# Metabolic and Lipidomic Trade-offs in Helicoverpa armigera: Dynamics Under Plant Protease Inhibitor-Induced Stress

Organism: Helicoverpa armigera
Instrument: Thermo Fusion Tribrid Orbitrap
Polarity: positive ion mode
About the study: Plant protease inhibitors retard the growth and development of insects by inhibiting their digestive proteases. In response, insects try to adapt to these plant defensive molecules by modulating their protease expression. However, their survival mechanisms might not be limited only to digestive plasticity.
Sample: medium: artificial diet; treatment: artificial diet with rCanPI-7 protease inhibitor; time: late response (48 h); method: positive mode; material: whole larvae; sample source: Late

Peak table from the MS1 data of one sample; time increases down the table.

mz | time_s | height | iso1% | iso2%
717.3625 | 39 | 9.6e5 | 37 | -
273.1192 | 39 | 7.5e5 | - | -
845.4093 | 39 | 6.3e5 | 39 | -
761.3886 | 39 | 4.5e5 | 22 | -
282.0466 | 39 | 4.4e5 | - | -
515.1128 | 39 | 3.0e5 | - | -
371.2367 | 39 | 2.8e5 | - | -
889.4351 | 39 | 2.6e5 | - | -
575.2551 | 39 | 2.5e5 | - | -
256.1736 | 39 | 2.2e5 | - | -
616.1655 | 39 | 2.1e5 | - | -
591.2500 | 39 | 2.1e5 | - | -
351.1391 | 39 | 2.0e5 | - | -
805.4143 | 39 | 2.0e5 | - | -
415.0988 | 39 | 1.9e5 | - | -
439.1910 | 39 | 1.8e5 | - | -
307.1137 | 39 | 1.6e5 | - | -
323.1093 | 39 | 1.6e5 | - | -
440.2471 | 39 | 1.4e5 | - | -
359.1078 | 39 | 1.1e5 | - | -
386.2362 | 39 | 8.6e4 | - | -
298.0948 | 39 | 6.8e4 | - | -
317.0975 | 41 | 7.0e5 | 12 | -
239.1472 | 41 | 6.1e5 | - | -
377.1430 | 41 | 4.5e5 | - | -
335.1443 | 41 | 3.5e5 | - | -
379.1703 | 41 | 2.8e5 | - | -
283.1148 | 41 | 1.9e5 | - | -
319.1132 | 41 | 1.8e5 | - | -
423.1964 | 41 | 1.8e5 | - | -
255.2161 | 41 | 1.8e5 | - | -
263.1371 | 41 | 1.7e5 | - | -
459.2770 | 41 | 1.7e5 | - | -
467.2222 | 41 | 1.6e5 | - | -
273.0717 | 41 | 1.2e5 | - | -
483.2169 | 41 | 1.2e5 | - | -
274.2107 | 41 | 1.1e5 | - | -
523.2486 | 41 | 1.0e5 | - | -
303.0842 | 41 | 9.9e4 | - | -
403.1339 | 41 | 8.4e4 | - | -
387.1390 | 42 | 6.7e5 | 16 | -
349.1599 | 42 | 4.2e5 | - | -
281.1047 | 42 | 3.4e5 | - | -
291.1183 | 42 | 3.0e5 | - | -
333.1286 | 42 | 2.0e5 | - | -
366.2099 | 42 | 1.9e5 | - | -
570.3369 | 42 | 1.9e5 | 32 | -
358.2411 | 42 | 1.9e5 | - | -
377.1543 | 42 | 1.8e5 | - | -
314.2151 | 42 | 1.4e5 | - | -
331.1265 | 42 | 1.3e5 | - | -
312.1896 | 42 | 1.3e5 | - | -
402.2674 | 42 | 1.3e5 | - | -
391.1700 | 42 | 1.3e5 | - | -
363.1749 | 42 | 1.1e5 | - | -
375.1389 | 42 | 1.1e5 | - | -
592.2071 | 42 | 1.1e5 | - | -
435.1963 | 42 | 1.1e5 | - | -
297.1887 | 42 | 1.0e5 | - | -
369.1877 | 42 | 9.8e4 | - | -
412.2068 | 42 | 9.6e4 | - | -
459.3037 | 42 | 8.9e4 | - | -
531.3066 | 42 | 7.0e4 | - | -
305.1339 | 44 | 1.0e6 | - | -
554.2515 | 44 | 4.1e5 | - | -
328.2307 | 44 | 3.0e5 | - | -
312.1995 | 44 | 2.5e5 | - | -
299.2532 | 44 | 2.3e5 | - | -
311.1233 | 44 | 2.2e5 | - | -
356.2254 | 44 | 2.1e5 | - | -
345.1287 | 44 | 1.9e5 | - | -
300.1914 | 44 | 1.9e5 | - | -
373.1234 | 44 | 1.8e5 | - | -
584.3158 | 44 | 1.8e5 | - | -
347.1442 | 44 | 1.6e5 | - | -
267.1784 | 44 | 1.6e5 | - | -
303.1183 | 44 | 1.5e5 | - | -
400.2515 | 44 | 1.5e5 | - | -
289.1028 | 44 | 1.5e5 | - | -
267.0975 | 44 | 1.5e5 | - | -
414.2670 | 44 | 1.5e5 | - | -
311.2043 | 44 | 1.4e5 | - | -
531.2534 | 44 | 1.2e5 | - | -
309.1078 | 44 | 1.2e5 | - | -
281.2204 | 44 | 1.1e5 | - | -
631.3581 | 44 | 1.1e5 | - | -
458.2929 | 44 | 1.0e5 | - | -
361.1599 | 44 | 1.0e5 | - | -
372.2566 | 44 | 1.0e5 | - | -
604.2610 | 44 | 1.0e5 | - | -
647.3896 | 44 | 9.6e4 | - | -
287.0871 | 44 | 9.5e4 | - | -
705.3794 | 44 | 8.7e4 | - | -
502.3192 | 44 | 7.2e4 | - | -
367.1369 | 46 | 6.2e5 | 12 | -
566.3054 | 46 | 3.7e5 | 36 | -
383.1805 | 46 | 3.4e5 | 23 | -
369.1285 | 46 | 3.1e5 | - | -
498.2853 | 46 | 3.1e5 | - | -
289.1601 | 46 | 2.9e5 | - | -
